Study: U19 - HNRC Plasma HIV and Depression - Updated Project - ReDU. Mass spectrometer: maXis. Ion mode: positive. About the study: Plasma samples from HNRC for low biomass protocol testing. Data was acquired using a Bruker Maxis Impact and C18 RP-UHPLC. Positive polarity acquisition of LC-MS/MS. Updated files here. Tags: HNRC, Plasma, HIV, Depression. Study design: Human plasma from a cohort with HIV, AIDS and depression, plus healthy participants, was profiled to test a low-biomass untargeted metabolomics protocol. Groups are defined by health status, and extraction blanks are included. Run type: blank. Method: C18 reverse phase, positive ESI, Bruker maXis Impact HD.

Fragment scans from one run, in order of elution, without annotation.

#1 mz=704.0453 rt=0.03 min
strong (>30%): 644.011
medium (5-30%): 602.021 645.021
weak (<5%): 582.007 646.012

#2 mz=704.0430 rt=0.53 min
strong (>30%): 644.013
medium (5-30%): 602.026 645.006 685.986 582.009 84.082
weak (<5%): 84.962 622.040

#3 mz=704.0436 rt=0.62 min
strong (>30%): 644.010
medium (5-30%): 645.010 602.024 622.030
weak (<5%): 518.007 685.966

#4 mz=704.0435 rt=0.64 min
strong (>30%): 644.010
medium (5-30%): 645.014 602.014 622.027
weak (<5%): 84.082

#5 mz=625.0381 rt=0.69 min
strong (>30%): 622.029
medium (5-30%): 623.031 540.006
weak (<5%): 477.990 558.017 475.994 393.971 455.988 331.954

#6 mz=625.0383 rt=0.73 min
strong (>30%): 622.029
medium (5-30%): 623.032 540.007
weak (<5%): 477.990 558.017 393.972 475.994 455.988

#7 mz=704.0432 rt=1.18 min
strong (>30%): 644.011
medium (5-30%): 645.012 602.023
weak (<5%): 646.019 84.080

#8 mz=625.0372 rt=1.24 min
strong (>30%): 622.029
medium (5-30%): 623.032 540.006 477.990
weak (<5%): 558.017 475.994 393.971 455.988 541.009

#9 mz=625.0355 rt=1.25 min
strong (>30%): 622.029
medium (5-30%): 623.032 540.006 477.990
weak (<5%): 558.017 393.971 455.988 475.994 413.977 541.009 415.974

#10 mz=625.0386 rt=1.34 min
strong (>30%): 622.029
medium (5-30%): 623.032 540.007
weak (<5%): 477.989 558.017 393.971 475.994 455.987 415.973

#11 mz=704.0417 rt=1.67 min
strong (>30%): 644.011
medium (5-30%): 645.018 602.021 622.024
weak (<5%): 84.081 603.014

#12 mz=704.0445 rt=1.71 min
strong (>30%): 644.013
medium (5-30%): 645.007 602.026
weak (<5%): 84.080 622.018

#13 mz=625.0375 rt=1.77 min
strong (>30%): 622.029
medium (5-30%): 623.032 540.006 477.989
weak (<5%): 558.017 393.972 475.995 455.989 541.010

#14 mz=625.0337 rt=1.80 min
strong (>30%): 622.029
medium (5-30%): 623.032 540.007
weak (<5%): 477.989 558.017 393.971 475.993 455.988

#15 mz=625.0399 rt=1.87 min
strong (>30%): 622.029
medium (5-30%): 623.032 540.007
weak (<5%): 477.990 558.017 475.994 393.971 455.988

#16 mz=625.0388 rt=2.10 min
strong (>30%): 622.029
medium (5-30%): 623.032 540.007 477.990
weak (<5%): 558.017 393.971 475.993 455.988 413.977

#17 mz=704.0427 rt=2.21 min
strong (>30%): 644.010
medium (5-30%): 645.019 602.027 622.026 84.080 582.011

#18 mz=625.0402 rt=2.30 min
strong (>30%): 622.028
medium (5-30%): 623.032 540.006
weak (<5%): 477.989 558.017 393.971 475.994 455.987

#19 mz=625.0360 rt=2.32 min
strong (>30%): 622.029
medium (5-30%): 623.031 540.007
weak (<5%): 477.990 558.018 475.994 393.972 455.988

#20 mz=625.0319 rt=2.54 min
strong (>30%): 622.029
medium (5-30%): 623.032 540.007 477.990
weak (<5%): 558.018 393.971 475.994 455.988 541.008 413.979 415.973

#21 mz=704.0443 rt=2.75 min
strong (>30%): 644.008
medium (5-30%): 645.011 602.023 84.081 622.032 643.886

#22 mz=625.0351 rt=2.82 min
strong (>30%): 622.029
medium (5-30%): 623.031 540.006
weak (<5%): 477.990 558.018 475.995 393.970 455.987

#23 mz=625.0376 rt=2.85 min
strong (>30%): 622.028
medium (5-30%): 623.032 540.007
weak (<5%): 477.989 558.018 475.995 393.971 455.988

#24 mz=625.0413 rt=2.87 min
strong (>30%): 622.029
medium (5-30%): 623.032 540.006
weak (<5%): 477.991 558.017 475.995 393.971 455.987

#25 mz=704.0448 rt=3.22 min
strong (>30%): 644.013
medium (5-30%): 645.017 622.030 602.021 368.941

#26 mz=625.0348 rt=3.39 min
strong (>30%): 622.029
medium (5-30%): 623.032 540.007
weak (<5%): 477.991 558.018 475.993 393.971 455.989

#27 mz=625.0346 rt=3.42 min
strong (>30%): 622.028
medium (5-30%): 623.032 540.006
weak (<5%): 477.989 558.017 393.971 475.992

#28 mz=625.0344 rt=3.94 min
strong (>30%): 622.029
medium (5-30%): 623.032 540.007
weak (<5%): 477.990 558.018 393.972 475.993 455.988

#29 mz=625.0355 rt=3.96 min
strong (>30%): 622.029
medium (5-30%): 623.032 540.007
weak (<5%): 477.991 558.016 475.995 393.972 455.988

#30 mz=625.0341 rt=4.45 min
strong (>30%): 622.029
medium (5-30%): 623.032 540.007
weak (<5%): 558.018 477.990 475.994 393.972 455.988

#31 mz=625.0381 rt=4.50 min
strong (>30%): 622.029
medium (5-30%): 623.031 540.007
weak (<5%): 477.990 558.017 393.971 475.994

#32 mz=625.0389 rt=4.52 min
strong (>30%): 622.029
medium (5-30%): 623.032 540.006
weak (<5%): 477.989 558.017 475.994 393.971 455.989

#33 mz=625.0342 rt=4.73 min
strong (>30%): 622.029
medium (5-30%): 623.032 540.006
weak (<5%): 477.990 558.017 475.992 393.971 455.989

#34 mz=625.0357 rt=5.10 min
strong (>30%): 622.029
medium (5-30%): 623.032 540.007
weak (<5%): 477.990 558.017 475.994 393.972 455.987

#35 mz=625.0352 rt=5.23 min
strong (>30%): 622.028
medium (5-30%): 623.031 540.007
weak (<5%): 477.990 558.016 393.971 475.994 455.989 541.009

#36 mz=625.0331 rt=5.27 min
strong (>30%): 622.029
medium (5-30%): 623.033 540.006
weak (<5%): 477.989 558.017 393.971 475.994 455.988

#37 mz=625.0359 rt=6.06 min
strong (>30%): 622.029
medium (5-30%): 623.032 540.008
weak (<5%): 477.991 558.018 475.994 455.990 393.972

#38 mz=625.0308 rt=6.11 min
strong (>30%): 622.029
medium (5-30%): 623.032 540.006
weak (<5%): 477.991 558.016 475.994 455.988 393.972

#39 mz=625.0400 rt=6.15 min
strong (>30%): 622.029
medium (5-30%): 623.032 540.007
weak (<5%): 477.989 558.018 475.994 393.971

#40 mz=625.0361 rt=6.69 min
strong (>30%): 622.029
medium (5-30%): 623.031 540.006
weak (<5%): 477.990 558.017 393.972 455.987 475.995

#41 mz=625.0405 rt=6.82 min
strong (>30%): 622.029
medium (5-30%): 623.032 540.006 477.990
weak (<5%): 558.017 475.995 393.971 455.988

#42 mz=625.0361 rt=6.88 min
strong (>30%): 622.029
medium (5-30%): 623.032 540.007
weak (<5%): 477.990 558.017 393.972 475.995 455.990

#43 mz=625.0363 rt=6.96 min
strong (>30%): 622.029
medium (5-30%): 623.032 540.007
weak (<5%): 477.990 558.018 393.972 475.994

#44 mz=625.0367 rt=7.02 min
strong (>30%): 622.029
medium (5-30%): 623.032 540.006
weak (<5%): 477.990 558.018 393.973 475.994 455.989

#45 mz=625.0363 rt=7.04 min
strong (>30%): 622.029
medium (5-30%): 623.032 540.007
weak (<5%): 477.991 558.016 393.971 475.994 455.987

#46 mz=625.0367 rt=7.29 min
strong (>30%): 622.029
medium (5-30%): 623.032 540.007
weak (<5%): 477.990 558.018 393.970 475.994 415.973 455.989

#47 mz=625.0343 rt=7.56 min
strong (>30%): 622.028
medium (5-30%): 623.032 540.007
weak (<5%): 477.989 558.017 475.994 393.972 455.988

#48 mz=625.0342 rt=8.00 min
strong (>30%): 622.029
medium (5-30%): 623.032 540.007
weak (<5%): 477.990 558.018 393.971 455.986

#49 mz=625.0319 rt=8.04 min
strong (>30%): 622.029
medium (5-30%): 623.032 540.006
weak (<5%): 477.990 558.018 393.971 475.993 455.987

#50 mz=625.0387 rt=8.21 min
strong (>30%): 622.029
medium (5-30%): 623.032 540.006
weak (<5%): 477.989 558.016 393.971 475.995 455.988

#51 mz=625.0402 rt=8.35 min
strong (>30%): 622.029
medium (5-30%): 623.032 540.006
weak (<5%): 477.991 558.016 393.971 475.994 455.988

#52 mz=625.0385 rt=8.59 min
strong (>30%): 622.029
medium (5-30%): 623.032 540.007
weak (<5%): 477.991 558.018 475.994 393.971 455.988

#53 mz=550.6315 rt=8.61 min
strong (>30%): 550.626
medium (5-30%): 80.948

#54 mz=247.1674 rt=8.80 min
strong (>30%): 124.087
medium (5-30%): 148.088 107.060 221.150 116.968 203.137 202.068 212.145
weak (<5%): 125.089 165.116

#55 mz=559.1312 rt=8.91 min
strong (>30%): 559.130
medium (5-30%): 357.069
weak (<5%): 225.061 223.063 301.058 227.043 358.069 355.070 224.066 287.003 356.072 299.062 373.101 285.008 301.207 73.047 302.057 226.043

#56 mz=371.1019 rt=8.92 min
strong (>30%): 285.010 299.061 267.000 268.993
medium (5-30%): 286.015 73.048 368.426 303.020 283.031 281.049 300.068 267.998 149.046 287.000 147.067 167.055 91.057 250.971

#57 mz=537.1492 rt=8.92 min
strong (>30%): 355.071 223.064 299.060 285.011 225.047 356.072 267.000
medium (5-30%): 357.070 287.006 371.101 73.047 226.041 300.065 281.050 286.009 372.102 224.067 373.096

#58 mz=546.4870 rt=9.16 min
strong (>30%): 546.489 528.482 184.890
medium (5-30%): 494.000 298.348

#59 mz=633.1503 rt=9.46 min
strong (>30%): 633.150
medium (5-30%): 357.066 287.011 358.062
weak (<5%): 355.073 373.105 431.080 300.056 184.887 299.062 225.059 356.083 169.051

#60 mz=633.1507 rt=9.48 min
strong (>30%): 633.151
medium (5-30%): 357.068 223.063
weak (<5%): 287.011 301.058 356.070 358.068 225.064 355.070 224.066 300.063 299.063 285.010 373.098 361.024 359.025 227.041 268.997
